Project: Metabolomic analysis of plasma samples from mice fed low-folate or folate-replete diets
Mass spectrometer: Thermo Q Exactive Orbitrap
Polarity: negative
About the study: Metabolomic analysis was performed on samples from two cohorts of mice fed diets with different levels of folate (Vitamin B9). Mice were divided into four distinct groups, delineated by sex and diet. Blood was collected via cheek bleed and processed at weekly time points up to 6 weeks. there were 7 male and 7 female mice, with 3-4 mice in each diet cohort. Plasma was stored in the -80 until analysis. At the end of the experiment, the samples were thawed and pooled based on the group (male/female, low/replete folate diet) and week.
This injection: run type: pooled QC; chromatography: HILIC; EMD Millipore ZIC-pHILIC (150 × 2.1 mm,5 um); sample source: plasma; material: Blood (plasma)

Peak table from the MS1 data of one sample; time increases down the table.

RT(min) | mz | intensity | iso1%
10.69 | 166.997 | 1.6e5 | -
10.69 | 206.989 | 7.4e4 | -
10.69 | 343.981 | 5.2e4 | -
10.69 | 418.848 | 2.5e4 | -
10.69 | 148.962 | 2.3e4 | -
10.71 | 344.977 | 2.2e5 | 15
10.71 | 257.925 | 8.2e4 | -
10.71 | 220.937 | 5.7e4 | -
10.71 | 328.926 | 5.6e4 | -
10.71 | 272.961 | 3.5e4 | -
10.71 | 326.966 | 3.4e4 | -
10.71 | 318.980 | 3.1e4 | -
10.71 | 101.021 | 2.8e4 | -
10.71 | 266.999 | 2.6e4 | -
10.73 | 396.958 | 2.1e5 | 18
10.73 | 107.934 | 9.0e4 | -
10.73 | 296.124 | 8.2e4 | -
10.73 | 422.954 | 6.0e4 | -
10.73 | 152.972 | 3.4e4 | -
10.73 | 277.932 | 2.3e4 | -
10.75 | 105.936 | 1.4e5 | -
10.75 | 210.914 | 2.9e4 | -
10.75 | 103.029 | 2.3e4 | -
10.77 | 100.041 | 3.5e4 | -
10.77 | 126.056 | 2.3e4 | -
10.79 | 274.141 | 1.4e5 | -
10.79 | 227.093 | 2.3e4 | -
10.81 | 259.014 | 6.5e4 | -
10.81 | 260.089 | 5.9e4 | -
10.81 | 201.052 | 4.7e4 | -
10.81 | 261.029 | 3.3e4 | -
10.83 | 229.012 | 1.0e5 | -
10.83 | 396.867 | 9.6e4 | 24
10.83 | 411.091 | 4.9e4 | -
10.83 | 390.951 | 3.3e4 | -
10.83 | 219.063 | 3.0e4 | -
10.83 | 343.065 | 2.8e4 | -
10.83 | 125.061 | 2.3e4 | -
10.85 | 125.900 | 1.3e5 | -
10.85 | 306.077 | 1.0e5 | -
10.85 | 474.844 | 1.0e5 | 33
10.85 | 236.930 | 7.6e4 | -
10.85 | 239.035 | 4.5e4 | -
10.85 | 194.997 | 4.3e4 | -
10.85 | 546.937 | 2.7e4 | -
10.85 | 334.874 | 2.7e4 | -
10.85 | 335.063 | 2.6e4 | -
10.85 | 484.880 | 2.4e4 | -
10.87 | 372.972 | 1.0e5 | -
10.87 | 103.004 | 9.9e4 | -
10.87 | 272.884 | 8.1e4 | -
10.87 | 265.148 | 7.8e4 | -
10.87 | 194.869 | 7.6e4 | -
10.87 | 135.945 | 7.4e4 | -
10.87 | 270.935 | 5.1e4 | -
10.87 | 158.952 | 4.6e4 | -
10.87 | 294.994 | 4.5e4 | -
10.87 | 374.987 | 3.8e4 | -
10.87 | 355.089 | 3.7e4 | -
10.87 | 296.897 | 3.6e4 | -
10.87 | 144.046 | 2.8e4 | -
10.87 | 243.088 | 2.4e4 | -
10.89 | 333.060 | 2.7e5 | -
10.89 | 348.913 | 1.3e5 | -
10.89 | 254.921 | 1.3e5 | -
10.89 | 259.023 | 1.3e5 | -
10.89 | 283.030 | 1.2e5 | -
10.89 | 158.945 | 1.1e5 | -
10.89 | 504.868 | 5.6e4 | -
10.89 | 432.825 | 4.8e4 | -
10.89 | 221.013 | 3.8e4 | -
10.89 | 450.949 | 3.5e4 | -
10.89 | 419.012 | 3.3e4 | -
10.89 | 340.877 | 3.2e4 | -
10.89 | 197.013 | 2.8e4 | -
10.89 | 309.081 | 2.5e4 | -
10.89 | 279.164 | 2.3e4 | -
10.91 | 408.880 | 2.7e5 | 17
10.91 | 235.914 | 2.5e5 | -
10.91 | 313.891 | 2.5e5 | -
10.91 | 253.924 | 1.8e5 | -
10.91 | 361.008 | 1.5e5 | 16
10.91 | 314.889 | 1.4e5 | -
10.91 | 426.891 | 1.1e5 | -
10.91 | 468.847 | 1.1e5 | 19
10.91 | 221.061 | 9.1e4 | -
10.91 | 450.836 | 7.6e4 | -
10.91 | 78.957 | 5.8e4 | -
10.91 | 416.866 | 5.6e4 | -
10.91 | 156.937 | 5.0e4 | -
10.91 | 360.012 | 4.3e4 | -
10.91 | 337.891 | 4.0e4 | -
10.91 | 296.878 | 4.0e4 | -
10.91 | 438.986 | 3.7e4 | -
10.91 | 564.835 | 2.8e4 | -
10.91 | 354.846 | 2.6e4 | -
10.91 | 224.024 | 2.3e4 | -
10.91 | 167.002 | 2.3e4 | -
10.93 | 277.034 | 7.8e4 | -
10.93 | 334.881 | 7.8e4 | -
10.93 | 176.943 | 7.0e4 | -
10.93 | 295.881 | 6.3e4 | -
10.93 | 299.016 | 4.5e4 | -
10.93 | 196.895 | 3.8e4 | -
10.93 | 354.873 | 3.6e4 | -
10.93 | 234.062 | 3.0e4 | -
10.93 | 386.036 | 2.4e4 | -
10.95 | 237.988 | 7.0e4 | -
10.95 | 374.847 | 7.0e4 | -
10.95 | 220.900 | 6.9e4 | -
10.95 | 467.092 | 6.7e4 | -
10.95 | 260.893 | 6.5e4 | -
10.95 | 168.991 | 5.7e4 | -
10.95 | 498.802 | 3.5e4 | -
10.95 | 418.837 | 2.8e4 | -
10.95 | 478.829 | 2.7e4 | -
10.95 | 394.932 | 2.5e4 | -
10.95 | 362.997 | 2.4e4 | -
10.95 | 198.937 | 2.4e4 | -
10.95 | 294.868 | 2.3e4 | -
10.97 | 198.918 | 1.8e5 | -
10.97 | 336.888 | 1.4e5 | -
10.97 | 314.906 | 1.3e5 | -
10.97 | 105.019 | 1.2e5 | -
10.97 | 163.025 | 9.2e4 | -
10.97 | 136.950 | 6.5e4 | -
10.97 | 272.948 | 4.7e4 | -
10.97 | 133.021 | 4.5e4 | -
10.97 | 428.017 | 4.4e4 | -
10.97 | 280.910 | 3.8e4 | -
10.97 | 232.903 | 3.6e4 | -
10.97 | 392.857 | 3.1e4 | -
10.97 | 398.855 | 2.5e4 | -
10.97 | 416.829 | 2.5e4 | -
10.97 | 285.019 | 2.3e4 | -
10.99 | 308.058 | 2.1e5 | -
10.99 | 356.862 | 1.1e5 | -
10.99 | 296.870 | 8.5e4 | -
10.99 | 358.889 | 5.8e4 | -
10.99 | 294.906 | 5.4e4 | -
10.99 | 376.855 | 4.7e4 | -
10.99 | 158.926 | 3.5e4 | -
10.99 | 458.847 | 3.2e4 | -
10.99 | 380.852 | 3.2e4 | -
10.99 | 476.821 | 3.1e4 | -
10.99 | 412.883 | 2.8e4 | -
11.01 | 71.014 | 1.3e5 | -
11.01 | 276.896 | 1.3e5 | -
11.01 | 125.900 | 1.2e5 | -
11.01 | 118.952 | 1.1e5 | -
11.01 | 286.014 | 8.1e4 | -
11.01 | 316.955 | 7.8e4 | -
11.01 | 396.855 | 7.4e4 | -
11.01 | 356.899 | 6.7e4 | -
11.01 | 196.867 | 5.8e4 | -
11.01 | 238.911 | 4.8e4 | -
11.01 | 182.997 | 4.8e4 | -
11.01 | 238.899 | 4.2e4 | -
11.01 | 230.913 | 4.1e4 | -
11.01 | 434.865 | 3.9e4 | -
11.01 | 454.839 | 3.1e4 | -
11.01 | 189.005 | 3.1e4 | -
11.01 | 72.993 | 3.0e4 | -
11.01 | 275.022 | 2.6e4 | -
11.01 | 412.826 | 2.6e4 | -
11.01 | 232.911 | 2.5e4 | -
11.03 | 339.888 | 3.5e4 | -
11.03 | 138.988 | 2.8e4 | -
11.05 | 470.921 | 7.2e4 | 27
11.05 | 200.944 | 6.9e4 | -
11.05 | 480.829 | 4.1e4 | -
11.05 | 456.847 | 3.7e4 | -
11.05 | 252.974 | 3.2e4 | -
11.05 | 259.914 | 3.1e4 | -
11.05 | 278.891 | 2.8e4 | -
11.05 | 255.913 | 2.8e4 | -
11.05 | 230.905 | 2.6e4 | -
11.05 | 98.974 | 2.6e4 | -
11.05 | 303.234 | 2.5e4 | -
11.07 | 391.947 | 8.2e4 | -
11.07 | 316.963 | 6.6e4 | -
11.07 | 278.921 | 4.6e4 | -
11.07 | 176.952 | 3.9e4 | -
11.07 | 238.992 | 3.3e4 | -
11.09 | 338.888 | 1.4e5 | -
11.09 | 196.929 | 1.3e5 | -
11.09 | 125.900 | 1.2e5 | -
11.09 | 214.940 | 6.5e4 | -
11.09 | 298.878 | 6.3e4 | -
11.09 | 384.958 | 4.4e4 | -
11.09 | 318.878 | 3.4e4 | -
11.09 | 338.871 | 3.2e4 | -
11.09 | 213.187 | 3.1e4 | -
11.09 | 214.928 | 2.6e4 | -
11.10 | 424.050 | 9.4e4 | -
11.10 | 380.870 | 4.9e4 | -
11.10 | 136.962 | 4.6e4 | -
11.12 | 260.911 | 1.0e5 | -
11.12 | 462.935 | 3.2e4 | -
11.12 | 253.218 | 3.2e4 | -
11.12 | 276.867 | 2.4e4 | -
11.14 | 316.888 | 4.3e4 | -
11.14 | 254.876 | 3.7e4 | -
11.14 | 354.846 | 2.7e4 | -
11.14 | 349.913 | 2.6e4 | -
11.16 | 236.911 | 1.5e5 | -
11.16 | 175.947 | 1.2e5 | -
11.16 | 486.857 | 8.8e4 | 27
11.16 | 256.896 | 7.9e4 | -
11.16 | 152.928 | 5.8e4 | -
11.16 | 358.870 | 3.1e4 | -
11.16 | 93.002 | 2.5e4 | -
11.16 | 300.886 | 2.4e4 | -
11.18 | 274.907 | 4.9e4 | -
11.18 | 314.897 | 2.8e4 | -
11.18 | 118.041 | 2.4e4 | -
11.20 | 360.870 | 5.4e4 | -
11.20 | 254.929 | 4.6e4 | -
11.20 | 300.904 | 2.8e4 | -
11.20 | 203.068 | 2.8e4 | -
11.20 | 230.997 | 2.8e4 | -
11.20 | 153.093 | 2.5e4 | -
11.20 | 632.176 | 2.3e4 | -
11.22 | 258.992 | 4.9e4 | -
11.22 | 410.878 | 2.7e4 | -
11.22 | 217.036 | 2.7e4 | -
11.22 | 282.253 | 2.5e4 | -
11.24 | 421.067 | 9.6e4 | -
11.24 | 307.152 | 7.5e4 | -
11.24 | 414.877 | 5.8e4 | -
11.24 | 178.919 | 2.6e4 | -
11.24 | 221.083 | 2.6e4 | -
11.26 | 261.008 | 8.8e4 | -
11.26 | 439.097 | 3.9e4 | -
11.26 | 172.993 | 2.6e4 | -
11.26 | 145.062 | 2.4e4 | -
11.28 | 325.185 | 3.3e4 | -
11.28 | 232.131 | 2.9e4 | -
11.28 | 413.881 | 2.6e4 | -
11.30 | 229.047 | 7.8e4 | -
11.30 | 203.104 | 5.3e4 | -
11.30 | 387.970 | 5.0e4 | -
11.30 | 240.890 | 3.5e4 | -
11.30 | 264.909 | 2.8e4 | -
11.30 | 316.982 | 2.4e4 | -
11.32 | 388.967 | 1.7e5 | 15
11.32 | 224.916 | 9.6e4 | -
11.32 | 466.944 | 5.8e4 | -
11.32 | 289.116 | 3.9e4 | -
11.32 | 213.078 | 3.3e4 | -
11.32 | 309.993 | 3.2e4 | -
11.34 | 310.989 | 1.2e5 | -
11.34 | 239.004 | 6.4e4 | -
11.34 | 198.937 | 2.5e4 | -
11.36 | 152.987 | 1.5e5 | -
11.36 | 317.100 | 3.8e4 | -
11.36 | 94.978 | 3.4e4 | -
11.36 | 334.874 | 2.9e4 | -
11.36 | 201.041 | 2.8e4 | -
11.36 | 254.884 | 2.5e4 | -
11.38 | 228.997 | 8.9e4 | -
11.38 | 307.996 | 3.6e4 | -
11.38 | 157.012 | 3.4e4 | -
11.38 | 296.889 | 2.5e4 | -
11.40 | 258.904 | 3.9e4 | -
11.40 | 104.036 | 3.0e4 | -
11.40 | 289.105 | 2.4e4 | -
11.40 | 225.008 | 2.4e4 | -
11.42 | 189.052 | 9.0e4 | -
11.42 | 176.021 | 4.1e4 | -
11.42 | 159.030 | 2.7e4 | -
11.44 | 467.142 | 7.3e4 | 27
11.44 | 411.091 | 6.5e4 | -
11.44 | 397.866 | 3.5e4 | -
11.44 | 403.148 | 3.5e4 | -
11.44 | 241.981 | 2.6e4 | -
11.44 | 473.847 | 2.4e4 | -
11.46 | 201.136 | 4.3e4 | -
11.46 | 356.100 | 3.6e4 | -
11.46 | 164.036 | 2.6e4 | -
11.48 | 227.093 | 3.2e4 | -
11.48 | 231.088 | 3.1e4 | -
11.48 | 200.901 | 3.0e4 | -
11.48 | 534.810 | 2.9e4 | -
11.48 | 130.051 | 2.5e4 | -
11.48 | 337.001 | 2.5e4 | -
11.48 | 219.136 | 2.5e4 | -
11.50 | 259.023 | 2.1e5 | -
11.50 | 438.848 | 5.4e4 | -
11.50 | 430.837 | 3.6e4 | -
11.50 | 181.088 | 3.0e4 | -
11.50 | 414.978 | 2.6e4 | -
11.52 | 370.870 | 1.4e5 | 30
11.52 | 175.037 | 5.4e4 | -
11.52 | 313.932 | 4.9e4 | -
11.52 | 395.870 | 3.5e4 | -
11.52 | 118.051 | 2.7e4 | -
11.54 | 286.913 | 9.0e4 | -
11.54 | 243.088 | 3.0e4 | -
11.54 | 297.918 | 2.9e4 | -
11.54 | 184.098 | 2.4e4 | -
11.56 | 429.089 | 1.2e5 | -
11.56 | 396.867 | 1.1e5 | -
11.56 | 474.844 | 9.4e4 | 45
11.56 | 469.046 | 8.2e4 | -
11.56 | 132.031 | 6.7e4 | -
11.56 | 343.065 | 5.0e4 | -
11.56 | 203.057 | 4.8e4 | -
11.56 | 311.170 | 2.9e4 | -
11.56 | 589.005 | 2.5e4 | -
11.56 | 412.075 | 2.4e4 | -
11.56 | 450.067 | 2.3e4 | -
11.58 | 428.086 | 2.5e5 | -
11.58 | 447.064 | 1.4e5 | 15
11.58 | 285.074 | 7.0e4 | -
11.58 | 432.093 | 6.4e4 | -
11.58 | 311.902 | 5.3e4 | -
11.58 | 90.019 | 5.2e4 | -
11.58 | 136.937 | 3.0e4 | -
11.58 | 209.935 | 2.4e4 | -
11.60 | 303.084 | 1.2e5 | -
11.60 | 184.986 | 9.7e4 | -
11.60 | 554.139 | 3.5e4 | -
11.60 | 310.130 | 3.3e4 | -
11.60 | 885.555 | 2.9e4 | -
11.60 | 304.062 | 2.5e4 | -
11.60 | 120.013 | 2.4e4 | -
11.62 | 213.986 | 4.6e4 | -
11.64 | 275.089 | 1.5e5 | -
11.64 | 288.910 | 5.1e4 | -
11.64 | 390.042 | 3.3e4 | -
11.64 | 185.046 | 2.9e4 | -
11.66 | 200.174 | 2.3e4 | -
11.68 | 302.148 | 1.3e5 | -
11.68 | 293.892 | 8.4e4 | -
11.68 | 210.932 | 7.8e4 | -
11.68 | 312.900 | 3.3e4 | -
11.68 | 125.025 | 3.0e4 | -
11.68 | 372.068 | 2.4e4 | -
11.70 | 209.031 | 5.9e4 | -
11.72 | 296.123 | 4.8e4 | -
11.72 | 260.918 | 2.9e4 | -
11.72 | 342.136 | 2.5e4 | -
11.72 | 324.130 | 2.5e4 | -
11.74 | 351.058 | 2.0e5 | 13
11.74 | 96.978 | 1.6e5 | -
11.74 | 236.922 | 5.5e4 | -
11.74 | 296.889 | 2.6e4 | -
11.76 | 371.099 | 3.0e4 | -
11.76 | 156.952 | 2.9e4 | -
11.78 | 408.939 | 3.4e4 | -
11.78 | 289.068 | 3.4e4 | -
11.78 | 271.058 | 2.3e4 | -
11.80 | 252.984 | 1.9e5 | -
11.80 | 208.935 | 1.7e5 | -
11.80 | 330.961 | 8.5e4 | -
11.80 | 251.987 | 6.1e4 | -
11.80 | 118.999 | 3.7e4 | -
11.80 | 329.965 | 2.4e4 | -
11.82 | 260.126 | 6.2e4 | -
11.84 | 125.900 | 1.3e5 | -
11.86 | 146.046 | 5.2e4 | -
11.86 | 281.151 | 3.0e4 | -
11.86 | 357.885 | 2.9e4 | -
11.86 | 194.119 | 2.5e4 | -
11.86 | 298.878 | 2.4e4 | -
11.88 | 194.940 | 1.3e5 | -
11.88 | 235.954 | 3.4e4 | -
11.88 | 150.939 | 2.8e4 | -
11.88 | 172.966 | 2.4e4 | -
11.88 | 216.923 | 2.4e4 | -
11.90 | 246.992 | 4.7e4 | -
11.90 | 94.984 | 3.7e4 | -
11.90 | 482.940 | 3.2e4 | -
11.90 | 436.859 | 2.6e4 | -
11.92 | 151.040 | 1.5e5 | 9
11.92 | 140.966 | 4.5e4 | -
11.94 | 280.904 | 6.5e4 | -
11.94 | 140.979 | 6.3e4 | -
11.94 | 320.896 | 6.0e4 | -
11.94 | 328.926 | 5.9e4 | -
11.94 | 221.952 | 5.6e4 | -
11.94 | 252.979 | 3.6e4 | -
11.94 | 398.874 | 2.7e4 | -
11.96 | 136.008 | 8.8e4 | -
11.96 | 204.914 | 6.9e4 | -
11.96 | 79.957 | 5.1e4 | -
11.96 | 205.973 | 5.0e4 | -
11.96 | 200.969 | 4.8e4 | -
11.96 | 206.950 | 4.3e4 | -
11.96 | 246.930 | 4.0e4 | -
11.96 | 234.933 | 3.3e4 | -
11.96 | 380.863 | 3.0e4 | -
11.98 | 112.937 | 3.8e4 | -
11.98 | 312.012 | 3.4e4 | -
11.98 | 138.942 | 2.5e4 | -
11.98 | 260.929 | 2.5e4 | -
11.98 | 187.025 | 2.3e4 | -
12.00 | 205.036 | 9.6e4 | -
12.00 | 145.099 | 2.7e4 | -
